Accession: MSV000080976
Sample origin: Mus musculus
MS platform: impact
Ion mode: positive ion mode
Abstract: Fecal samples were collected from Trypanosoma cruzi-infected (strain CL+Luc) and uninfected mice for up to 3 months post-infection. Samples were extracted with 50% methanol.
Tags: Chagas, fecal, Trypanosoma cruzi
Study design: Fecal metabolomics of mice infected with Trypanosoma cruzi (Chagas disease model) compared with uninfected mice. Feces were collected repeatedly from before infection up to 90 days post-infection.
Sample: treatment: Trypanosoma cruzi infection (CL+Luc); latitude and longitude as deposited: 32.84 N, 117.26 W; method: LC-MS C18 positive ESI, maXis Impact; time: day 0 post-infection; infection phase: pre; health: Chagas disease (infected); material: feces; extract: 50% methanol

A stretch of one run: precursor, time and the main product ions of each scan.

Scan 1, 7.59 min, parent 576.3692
103.0464, 1; 117.0955, 3; 157.1233, 1; 175.1344, 2; 233.1737, 2; 276.0670, 2; 313.2045, 1; 317.1606, 1; 371.2420, 1; 375.1991, 3; 389.2534, 1; 433.2534, 1; 447.2850, 1; 491.2825, 1; 540.3619, 2; 540.8568, 1; 547.3723, 2; 547.8682, 2; 549.3277, 2; 573.2737, 1; 573.3694, 2; 574.3563, 1; 576.3691, 100

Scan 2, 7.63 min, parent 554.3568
117.0959, 2; 131.0734, 4; 175.1376, 2; 331.1735, 3; 447.2553, 2; 505.2969, 3; 518.3559, 2; 525.3587, 4; 554.3566, 100

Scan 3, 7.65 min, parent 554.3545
81.0749, 1; 135.1236, 1; 142.9429, 2; 175.1385, 2; 233.1763, 2; 371.2515, 1; 389.2161, 2; 487.3358, 1; 493.9954, 2; 494.3275, 2; 518.3185, 2; 525.3535, 6; 525.8493, 4; 554.3552, 100

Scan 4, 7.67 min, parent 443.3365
95.0907, 5; 107.0893, 3; 109.1037, 4; 121.1069, 4; 123.1219, 3; 125.1052, 2; 133.1072, 6; 135.1216, 11; 147.1237, 5; 149.1351, 5; 150.1404, 2; 151.0794, 6; 159.1215, 4; 161.1386, 7; 163.1534, 5; 165.0951, 8; 166.0992, 6; 175.1547, 5; 177.1678, 3; 201.1654, 4; 203.1848, 7; 215.1819, 4; 227.1070, 2; 229.1973, 4; 247.2063, 2; 423.3629, 2; 441.2916, 3; 443.3365, 100

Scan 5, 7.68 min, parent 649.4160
117.0958, 5; 131.0750, 9; 233.1768, 4; 313.2009, 2; 613.4034, 10; 613.9111, 7; 614.4076, 6; 646.4227, 3; 646.4731, 2; 647.4040, 3; 647.4464, 2; 649.4164, 100

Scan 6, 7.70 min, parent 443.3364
81.0756, 5; 95.0889, 5; 107.0899, 4; 109.1053, 8; 111.0846, 4; 119.0898, 8; 121.1082, 6; 133.1053, 7; 135.1211, 7; 137.1371, 5; 147.1201, 5; 149.1367, 8; 159.1179, 7; 161.1417, 4; 163.1489, 4; 165.0938, 12; 166.0972, 6; 171.1215, 4; 175.1552, 4; 187.1561, 4; 189.1655, 5; 191.1067, 6; 201.1705, 4; 203.1833, 7; 213.1649, 4; 215.1806, 4; 423.3653, 6; 443.3369, 100

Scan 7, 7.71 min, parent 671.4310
87.0489, 1; 95.0909, 1; 99.0870, 1; 117.0958, 6; 131.0751, 2; 133.0876, 1; 157.1270, 1; 175.1396, 3; 177.1162, 1; 186.1286, 1; 233.1780, 1; 313.1985, 2; 317.1870, 1; 333.1537, 1; 348.2922, 3; 349.2877, 1; 389.2581, 2; 391.1981, 2; 429.2809, 1; 447.2930, 1; 449.2400, 2; 507.2815, 1; 623.3615, 2; 635.4200, 1; 642.4306, 2; 642.9222, 1; 669.3783, 1; 671.4301, 100

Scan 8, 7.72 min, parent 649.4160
99.0833, 1; 117.0951, 4; 131.0739, 2; 175.1357, 3; 176.1374, 1; 186.1272, 1; 255.1651, 1; 279.2392, 1; 289.1275, 1; 313.2041, 1; 331.2079, 1; 347.1694, 2; 389.2667, 1; 405.2149, 2; 463.2491, 1; 487.3329, 1; 579.3282, 1; 613.4083, 2; 613.8990, 2; 614.4139, 1; 620.4155, 1; 620.9075, 2; 621.4203, 1; 637.3783, 1; 638.3727, 1; 646.4780, 1; 647.4438, 1; 649.4165, 100

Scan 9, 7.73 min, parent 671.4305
103.0442, 2; 115.0796, 1; 117.0939, 4; 131.0772, 1; 157.1082, 1; 158.0781, 2; 175.1355, 2; 233.1749, 1; 235.1202, 1; 255.1590, 1; 313.2031, 1; 333.1567, 2; 348.2869, 2; 371.2455, 1; 389.2538, 2; 391.1982, 2; 449.2424, 2; 505.3379, 1; 507.2718, 1; 565.3207, 2; 566.3188, 1; 623.3582, 2; 635.3733, 1; 642.4213, 3; 642.9299, 2; 643.4312, 1; 669.3912, 1; 671.4293, 100

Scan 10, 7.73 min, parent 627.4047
87.0502, 1; 103.0415, 1; 117.0951, 4; 131.0750, 3; 175.1373, 4; 233.1786, 2; 313.2024, 1; 335.1900, 1; 389.2515, 1; 419.2227, 1; 477.2695, 1; 535.3112, 2; 591.3935, 2; 591.8997, 1; 598.4087, 1; 598.9102, 1; 599.4075, 1; 625.3815, 1; 625.4174, 1; 627.4043, 100

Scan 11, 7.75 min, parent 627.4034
87.0491, 1; 99.0855, 1; 103.0440, 2; 108.0889, 1; 117.0951, 4; 131.0746, 2; 133.0900, 1; 157.1257, 1; 175.1363, 3; 233.1774, 1; 255.1605, 1; 291.2216, 1; 313.2007, 1; 331.2172, 1; 361.1844, 1; 371.2470, 1; 389.2499, 1; 419.2264, 2; 477.2616, 1; 478.2782, 1; 535.3101, 1; 591.3799, 1; 591.8960, 1; 593.3586, 2; 598.4001, 2; 598.9039, 2; 599.4034, 1; 627.4028, 100

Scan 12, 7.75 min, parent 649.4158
87.0483, 1; 103.0444, 2; 117.0950, 4; 131.0749, 1; 157.1126, 1; 165.0914, 1; 175.1374, 2; 233.1744, 1; 289.1299, 1; 313.2076, 1; 331.2135, 1; 347.1682, 2; 389.2582, 1; 405.2128, 2; 463.2566, 1; 471.3812, 5; 487.3189, 1; 521.2934, 2; 522.3028, 1; 579.3356, 1; 613.4119, 2; 614.4033, 1; 620.4153, 2; 620.9232, 2; 621.4143, 1; 637.3700, 1; 647.4164, 2; 649.4156, 100

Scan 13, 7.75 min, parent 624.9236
103.0452, 29; 115.0800, 12; 117.0957, 44; 137.1097, 9; 147.0705, 8; 157.1069, 10; 157.1264, 14; 175.1361, 42; 176.1391, 11; 186.1299, 18; 233.1793, 21; 291.2167, 8; 303.1451, 17; 313.2017, 9; 361.1837, 24; 371.2471, 8; 389.2524, 15; 419.2246, 29; 477.2707, 13; 540.0114, 14; 591.3931, 25; 598.3987, 17; 598.9083, 20; 621.4191, 12; 621.9290, 8; 622.0308, 100; 622.4271, 10; 623.0362, 16

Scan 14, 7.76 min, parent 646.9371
59.0571, 19; 99.0857, 25; 103.0441, 47; 108.0884, 16; 117.0959, 94; 133.0887, 16; 165.0926, 15; 175.1352, 62; 233.1774, 37; 289.1305, 14; 347.1754, 20; 389.2503, 32; 405.2095, 36; 463.2517, 20; 471.3784, 100; 472.3895, 24; 521.2971, 26; 579.3393, 26; 580.3379, 17; 613.3793, 20; 620.4207, 50; 620.9265, 28; 637.3771, 39; 643.4258, 45; 643.9302, 23; 644.4275, 28; 645.3651, 18

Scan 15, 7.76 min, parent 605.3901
99.0855, 1; 103.0456, 1; 117.0960, 3; 131.0748, 1; 157.1283, 2; 165.0956, 16; 166.0968, 1; 175.1369, 2; 313.1929, 1; 331.2099, 1; 335.1902, 1; 375.2001, 1; 389.2543, 1; 431.3921, 2; 433.2444, 2; 491.2847, 1; 549.3231, 1; 569.3724, 1; 569.8724, 1; 576.3837, 2; 576.7599, 1; 576.8917, 2; 577.3787, 1; 602.0503, 1; 602.3821, 2; 603.3524, 1; 603.4093, 2; 605.3890, 100

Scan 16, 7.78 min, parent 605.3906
87.0494, 2; 99.0847, 1; 103.0433, 2; 108.0901, 1; 115.0814, 1; 117.0952, 3; 131.0733, 1; 157.1270, 2; 165.0956, 14; 166.0990, 1; 175.1366, 2; 233.1791, 2; 317.1587, 1; 375.2037, 2; 431.3920, 1; 433.2423, 1; 471.3516, 1; 491.2899, 1; 492.2855, 1; 549.3289, 2; 576.3851, 2; 576.8903, 2; 577.3909, 1; 602.0474, 1; 602.3783, 1; 603.3923, 1; 603.4260, 1; 605.3897, 100

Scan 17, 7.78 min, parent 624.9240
87.0488, 12; 103.0447, 28; 115.0802, 15; 117.0965, 46; 147.0711, 12; 157.1296, 19; 175.1374, 32; 233.1773, 10; 303.1469, 11; 331.2175, 13; 361.1824, 11; 389.2592, 10; 419.2237, 25; 448.3010, 10; 477.2650, 22; 535.3061, 16; 540.0090, 17; 591.3918, 17; 593.3585, 18; 598.4023, 44; 598.9056, 25; 621.4216, 29; 621.9049, 18; 622.0264, 100; 622.4163, 14; 623.0207, 10; 623.3796, 13; 623.4235, 11

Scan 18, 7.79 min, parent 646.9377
115.0832, 29; 117.0957, 82; 131.0766, 48; 147.0729, 27; 157.1088, 24; 175.1388, 50; 331.2225, 32; 347.1740, 36; 447.3026, 26; 463.2485, 34; 471.3849, 100; 472.3806, 39; 521.2938, 29; 579.3464, 23; 613.3815, 26; 620.4248, 38; 643.4358, 86; 643.9299, 66; 644.4271, 24; 645.4241, 47

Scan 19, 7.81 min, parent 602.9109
87.0483, 34; 99.0841, 49; 115.0826, 28; 117.0952, 66; 131.0777, 51; 157.1071, 35; 157.1273, 31; 165.0961, 86; 175.1380, 100; 177.1252, 33; 299.1497, 32; 313.2035, 38; 371.2509, 31; 375.2019, 52; 389.2622, 35; 433.2371, 40; 447.2926, 28; 471.3421, 30; 491.2840, 35; 492.2926, 30; 549.3188, 38; 569.3702, 34; 576.3914, 49; 576.8845, 66; 577.3826, 28; 599.4030, 30; 599.8889, 33; 601.3668, 39

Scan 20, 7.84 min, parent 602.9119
103.0447, 46; 117.0955, 81; 118.0990, 31; 165.0959, 100; 255.1526, 33; 313.2029, 35; 317.1612, 33; 429.2896, 35; 433.2397, 37; 491.2861, 58; 543.0200, 33; 576.3932, 77; 576.8984, 58; 599.4070, 82; 600.4318, 33; 601.3712, 39

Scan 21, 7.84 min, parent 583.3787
117.0589, 2; 117.0953, 3; 175.1372, 2; 389.2303, 2; 447.2945, 2; 505.3152, 2; 554.3749, 5; 554.8757, 2; 555.3743, 2; 583.3766, 100

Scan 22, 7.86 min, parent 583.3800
117.0967, 2; 131.0755, 2; 145.1125, 2; 175.1391, 4; 331.1792, 3; 389.2143, 2; 389.2566, 2; 554.3691, 4; 554.8772, 4; 555.3809, 2; 563.3327, 2; 583.3762, 100

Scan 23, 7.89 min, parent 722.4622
87.0510, 2; 103.0451, 2; 115.0792, 1; 117.0951, 7; 131.0723, 2; 157.1263, 2; 175.1355, 6; 180.0955, 2; 233.1800, 3; 255.1592, 2; 313.2026, 3; 331.2056, 2; 389.2595, 2; 609.3401, 2; 686.4436, 2; 693.4725, 4; 693.9582, 1; 719.4888, 2; 720.5082, 1; 722.4647, 100

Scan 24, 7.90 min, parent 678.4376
87.0505, 4; 103.0447, 2; 117.0951, 4; 131.0746, 4; 175.1353, 2; 233.1783, 3; 331.2172, 2; 555.3872, 2; 642.4216, 5; 642.9254, 4; 643.4199, 2; 675.4357, 2; 676.4116, 7; 678.4376, 100

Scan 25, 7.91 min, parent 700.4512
87.0499, 1; 99.0827, 1; 103.0438, 2; 108.0902, 1; 117.0959, 6; 131.0738, 2; 133.0909, 2; 157.1080, 1; 157.1269, 1; 158.0752, 1; 175.1363, 6; 186.1268, 1; 233.1781, 2; 313.1985, 2; 333.1559, 1; 371.2420, 1; 389.2528, 2; 391.1900, 2; 429.2848, 1; 447.2970, 1; 505.3487, 1; 507.2792, 2; 623.3601, 1; 664.9419, 2; 671.4500, 3; 671.9561, 2; 681.4019, 2; 700.4491, 100

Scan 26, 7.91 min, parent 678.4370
81.0363, 1; 103.0453, 2; 115.0818, 1; 117.0963, 6; 131.0737, 2; 157.1250, 2; 175.1358, 4; 233.1763, 1; 313.2010, 2; 331.2108, 1; 347.1634, 1; 389.2492, 1; 463.2483, 1; 521.2897, 1; 579.3323, 1; 637.3767, 2; 642.4170, 2; 642.9287, 1; 649.4341, 1; 675.4249, 2; 676.4244, 3; 678.4367, 100

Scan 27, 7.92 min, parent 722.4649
99.0859, 3; 117.0952, 8; 137.1102, 1; 151.0700, 1; 157.1095, 3; 175.1366, 6; 176.1393, 2; 180.0901, 1; 186.1289, 2; 233.1770, 2; 291.2228, 2; 313.2033, 1; 371.2462, 1; 377.1736, 3; 389.2554, 2; 493.2601, 2; 551.3120, 2; 609.3413, 2; 645.4739, 2; 667.3923, 3; 686.4467, 2; 689.9232, 1; 693.9642, 2; 697.4592, 1; 718.0009, 1; 719.4952, 1; 720.4726, 1; 722.4639, 100

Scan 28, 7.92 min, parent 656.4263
103.0439, 1; 117.0956, 4; 131.0757, 4; 157.1249, 3; 175.1360, 5; 233.1755, 2; 419.2306, 1; 477.2752, 2; 535.3116, 1; 593.3629, 2; 594.3748, 1; 596.0550, 1; 620.4036, 2; 620.9172, 2; 627.4230, 2; 651.3885, 2; 652.4019, 1; 653.3965, 2; 656.4244, 100

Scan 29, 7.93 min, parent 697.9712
89.0659, 16; 99.0857, 19; 103.0444, 30; 108.0922, 23; 117.0968, 90; 131.0734, 16; 157.1082, 19; 157.1286, 35; 175.1381, 94; 233.1781, 38; 291.2196, 18; 313.1965, 22; 331.2093, 16; 333.1542, 31; 389.2495, 37; 391.1925, 24; 429.2872, 17; 507.2812, 26; 508.2890, 14; 623.3639, 33; 664.9395, 17; 671.4319, 19; 671.9612, 24; 681.4043, 25; 693.9515, 23; 694.4628, 100; 694.9768, 46; 695.4625, 15

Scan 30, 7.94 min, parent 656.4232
87.0492, 1; 99.0869, 1; 103.0434, 2; 117.0949, 6; 118.0992, 1; 131.0720, 2; 147.0681, 1; 157.1254, 1; 175.1373, 5; 233.1755, 2; 291.2146, 1; 303.1494, 1; 313.1965, 1; 331.2091, 2; 361.1848, 2; 371.2409, 1; 389.2477, 1; 419.2300, 2; 447.2933, 1; 477.2764, 2; 593.3538, 2; 620.4133, 1; 620.9212, 1; 627.4235, 2; 627.9179, 1; 628.4161, 1; 651.3898, 2; 656.4236, 100

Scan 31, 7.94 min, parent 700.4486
87.0489, 1; 99.0845, 1; 103.0426, 1; 117.0952, 7; 157.1083, 2; 157.1252, 1; 158.0749, 1; 175.1358, 4; 186.1275, 1; 233.1781, 2; 235.1199, 1; 255.1626, 2; 275.1140, 1; 313.1911, 1; 333.1511, 2; 371.2413, 1; 389.2503, 1; 391.1987, 3; 505.3317, 2; 507.2842, 2; 565.3157, 1; 566.3200, 1; 623.3637, 2; 664.9043, 1; 671.4489, 2; 671.9498, 1; 681.3928, 2; 700.4485, 100

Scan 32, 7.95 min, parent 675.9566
81.0380, 19; 99.0870, 27; 103.0439, 40; 108.0852, 21; 117.0951, 68; 118.0986, 31; 133.0917, 20; 163.0990, 28; 175.1360, 100; 233.1774, 54; 291.2170, 25; 347.1731, 29; 389.2534, 44; 405.2160, 34; 447.2887, 21; 463.2533, 36; 521.2960, 30; 545.3574, 22; 579.3297, 37; 637.3774, 52; 638.3779, 19; 642.4289, 24; 642.9284, 20; 649.4435, 43; 649.9391, 46; 672.4498, 44; 672.9370, 21; 673.4427, 25

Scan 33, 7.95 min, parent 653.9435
87.0485, 16; 103.0440, 26; 117.0954, 100; 157.1072, 21; 157.1245, 25; 175.1364, 33; 205.1098, 17; 233.1783, 39; 291.2205, 19; 303.1501, 16; 313.1998, 14; 331.2059, 16; 361.1830, 21; 389.2506, 21; 419.2265, 22; 447.3001, 21; 477.2740, 23; 478.2721, 14; 487.3277, 13; 535.3026, 23; 593.3582, 28; 596.0631, 27; 627.4213, 36; 627.9282, 18; 650.4297, 21; 651.0836, 14; 651.3884, 31; 652.3926, 18

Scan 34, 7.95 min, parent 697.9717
87.0484, 16; 99.0858, 13; 101.1012, 17; 117.0955, 59; 131.0742, 14; 133.0902, 13; 147.0702, 11; 175.1354, 54; 186.1290, 17; 215.1473, 12; 233.1768, 31; 273.1895, 12; 275.1115, 11; 333.1534, 13; 389.2552, 16; 447.2919, 21; 449.2371, 18; 565.3231, 13; 623.3602, 20; 664.9111, 13; 671.4513, 24; 671.9579, 11; 681.3987, 14; 693.9709, 27; 694.4631, 100; 694.9688, 51; 695.4750, 15

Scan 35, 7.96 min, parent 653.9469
81.0352, 14; 99.0860, 37; 103.0430, 29; 115.0800, 14; 117.0954, 100; 131.0771, 16; 157.1081, 19; 157.1268, 43; 175.1371, 55; 205.1089, 31; 233.1776, 36; 313.1989, 18; 331.2134, 20; 361.1809, 47; 389.2570, 25; 419.2206, 26; 429.2849, 16; 477.2612, 32; 505.3302, 17; 535.3119, 30; 545.3655, 17; 593.3600, 29; 627.4161, 43; 627.9143, 29; 628.9300, 16; 650.4361, 21; 651.3981, 56; 652.3914, 24

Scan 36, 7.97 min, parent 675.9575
99.0868, 18; 103.0426, 18; 108.0905, 22; 117.0950, 100; 131.0757, 25; 157.1243, 21; 163.1014, 18; 175.1372, 55; 176.1406, 21; 233.1768, 44; 289.1295, 22; 313.2073, 28; 331.2114, 25; 347.1734, 19; 389.2530, 35; 405.2082, 57; 406.2104, 17; 429.2800, 18; 447.2957, 22; 463.2535, 37; 521.2966, 30; 637.3768, 47; 649.4412, 27; 672.4541, 83; 672.9456, 51

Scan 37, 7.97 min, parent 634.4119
103.0450, 1; 108.0911, 1; 115.0799, 1; 117.0947, 4; 131.0765, 1; 157.1260, 2; 175.1385, 4; 189.1175, 1; 233.1752, 1; 313.2016, 2; 353.2284, 1; 375.2004, 1; 389.2506, 1; 433.2428, 2; 470.0858, 1; 491.2817, 2; 549.3383, 1; 605.4100, 2; 607.3669, 2; 608.3775, 1; 631.4015, 2; 631.4497, 2; 634.4097, 100

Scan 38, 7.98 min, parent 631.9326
99.0843, 29; 103.0451, 38; 108.0920, 28; 115.0817, 29; 117.0953, 100; 131.0748, 37; 157.1221, 33; 161.0844, 29; 175.1375, 81; 186.1289, 21; 233.1793, 67; 255.1602, 33; 331.2076, 30; 375.2132, 29; 389.2551, 26; 433.2418, 43; 491.2909, 35; 549.3234, 46; 598.3971, 30; 605.4184, 57; 605.9037, 41; 607.3607, 25; 628.4127, 46; 628.9166, 24; 629.4241, 35; 630.3719, 34; 630.4144, 24

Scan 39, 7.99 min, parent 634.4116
87.0494, 2; 99.0850, 1; 103.0434, 1; 108.0903, 1; 117.0955, 5; 157.1251, 1; 175.1367, 3; 233.1768, 1; 255.1577, 1; 313.2011, 2; 337.2413, 1; 353.2374, 1; 375.2005, 2; 380.2530, 1; 389.2593, 1; 433.2412, 2; 447.2850, 1; 491.2853, 1; 549.3226, 1; 598.4000, 1; 605.3982, 2; 605.9091, 2; 607.3664, 2; 631.4232, 1; 632.4655, 1; 634.4104, 100

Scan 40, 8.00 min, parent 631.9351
87.0502, 26; 99.0862, 20; 103.0430, 39; 108.0912, 23; 115.0797, 30; 117.0955, 90; 133.0904, 20; 157.1271, 38; 161.0825, 28; 175.1357, 100; 186.1252, 28; 233.1766, 22; 255.1627, 24; 291.2177, 22; 313.1950, 25; 353.2328, 20; 371.2506, 26; 375.2061, 31; 389.2520, 31; 433.2415, 43; 434.2577, 23; 491.2900, 33; 505.3279, 24; 549.3280, 49; 605.9035, 32; 607.3656, 38; 628.4289, 29; 628.9241, 22

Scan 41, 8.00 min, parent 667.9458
95.0920, 25; 103.0433, 27; 117.0959, 75; 131.0756, 100; 163.1025, 24; 175.1390, 100; 176.1421, 27; 521.2941, 25; 623.4031, 24; 634.4088, 85; 634.9066, 60; 637.3734, 39; 664.4283, 66; 664.9005, 50; 665.4302, 45; 665.4969, 37

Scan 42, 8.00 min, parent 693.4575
87.0523, 6; 99.0894, 4; 103.0804, 5; 115.0743, 4; 117.0956, 15; 131.0755, 16; 133.0908, 4; 175.1340, 13; 233.1767, 4; 282.2823, 4; 656.4178, 11; 656.9222, 15; 657.4348, 4; 689.4189, 4; 689.9365, 7; 690.3357, 4; 690.4286, 74; 691.4376, 43; 693.4586, 100

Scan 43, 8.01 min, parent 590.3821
117.0961, 8; 131.0759, 6; 175.1340, 5; 277.2171, 4; 331.2173, 4; 343.1628, 6; 411.3653, 4; 533.0142, 4; 554.3707, 40; 554.8793, 18; 555.3803, 7; 587.3887, 8; 588.4307, 5; 590.3829, 100

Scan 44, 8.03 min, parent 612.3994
117.0957, 4; 131.0774, 2; 175.1353, 5; 184.0761, 3; 313.1978, 2; 331.2238, 3; 389.2553, 2; 552.3702, 2; 576.3897, 2; 583.3942, 6; 583.8974, 4; 609.4003, 2; 612.3972, 100

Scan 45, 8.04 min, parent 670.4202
99.0838, 7; 117.0973, 8; 131.0743, 21; 175.1362, 10; 210.1527, 7; 228.1633, 6; 255.1602, 10; 429.2894, 7; 611.0411, 7; 634.4116, 45; 634.9141, 19; 635.4189, 12; 667.4154, 20; 667.9112, 13; 668.4177, 11; 670.4210, 100

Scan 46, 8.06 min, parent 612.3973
117.0600, 2; 117.0946, 4; 131.0763, 2; 157.1244, 2; 175.1339, 2; 233.1768, 2; 279.2383, 1; 313.1987, 1; 331.2117, 2; 332.1745, 1; 389.2201, 2; 429.2549, 1; 447.2611, 3; 487.3514, 2; 505.3007, 2; 563.3451, 2; 564.3434, 1; 583.3951, 4; 583.9019, 4; 584.3935, 3; 609.3903, 2; 612.3966, 100

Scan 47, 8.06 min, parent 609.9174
117.0960, 97; 175.1357, 100; 313.1681, 41; 331.1740, 62; 389.2098, 69; 389.2525, 62; 447.2596, 67; 563.3362, 37; 583.3982, 96; 583.8907, 81; 584.4001, 41; 607.0580, 50; 607.3563, 46; 607.4014, 53

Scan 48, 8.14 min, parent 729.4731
87.0502, 1; 99.0864, 2; 103.0442, 2; 108.0920, 1; 117.0956, 9; 157.1071, 3; 158.0800, 3; 175.1374, 4; 186.1297, 2; 215.1491, 1; 233.1811, 3; 244.1729, 1; 313.2037, 3; 331.2100, 1; 333.1514, 1; 389.2496, 3; 391.1989, 2; 447.3022, 1; 449.2419, 3; 505.3363, 2; 507.2759, 2; 565.3240, 2; 623.3607, 2; 681.4000, 2; 682.4041, 1; 700.4581, 1; 727.4425, 1; 729.4722, 100

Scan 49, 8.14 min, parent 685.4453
87.0458, 1; 103.0440, 1; 108.0930, 1; 115.0788, 1; 117.0958, 4; 147.0665, 1; 157.1067, 1; 157.1285, 1; 175.1367, 4; 186.1290, 2; 205.1162, 1; 233.1781, 3; 255.1591, 1; 313.2043, 2; 331.2131, 3; 361.1854, 2; 389.2538, 1; 419.2269, 2; 477.2693, 2; 505.3369, 1; 535.3107, 2; 563.3705, 1; 593.3526, 1; 651.3928, 1; 682.4062, 1; 683.3984, 1; 683.4827, 1; 685.4451, 100

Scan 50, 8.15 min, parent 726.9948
87.0486, 21; 103.0436, 15; 115.0799, 11; 117.0961, 53; 118.0996, 16; 131.0732, 14; 157.1107, 36; 175.1367, 56; 186.1267, 26; 233.1775, 24; 234.1812, 12; 235.1223, 11; 273.1847, 12; 313.2105, 12; 331.2133, 29; 333.1539, 19; 389.2567, 30; 447.2929, 16; 449.2322, 13; 565.3230, 22; 623.3652, 25; 681.4064, 26; 700.4697, 19; 700.9787, 20; 722.9856, 25; 723.4832, 100; 723.9879, 60; 724.4810, 16

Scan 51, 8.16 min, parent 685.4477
99.0868, 1; 103.0441, 2; 115.0825, 1; 117.0950, 5; 147.0685, 2; 157.1090, 1; 157.1267, 1; 175.1391, 3; 186.1267, 2; 233.1788, 1; 255.1591, 1; 291.2219, 1; 313.2056, 1; 331.2085, 2; 361.1861, 3; 389.2526, 2; 419.2275, 2; 429.2802, 1; 447.2941, 2; 477.2723, 2; 505.3369, 2; 535.3147, 2; 593.3499, 2; 651.3888, 2; 656.4468, 2; 656.9431, 1; 683.4252, 1; 685.4458, 100
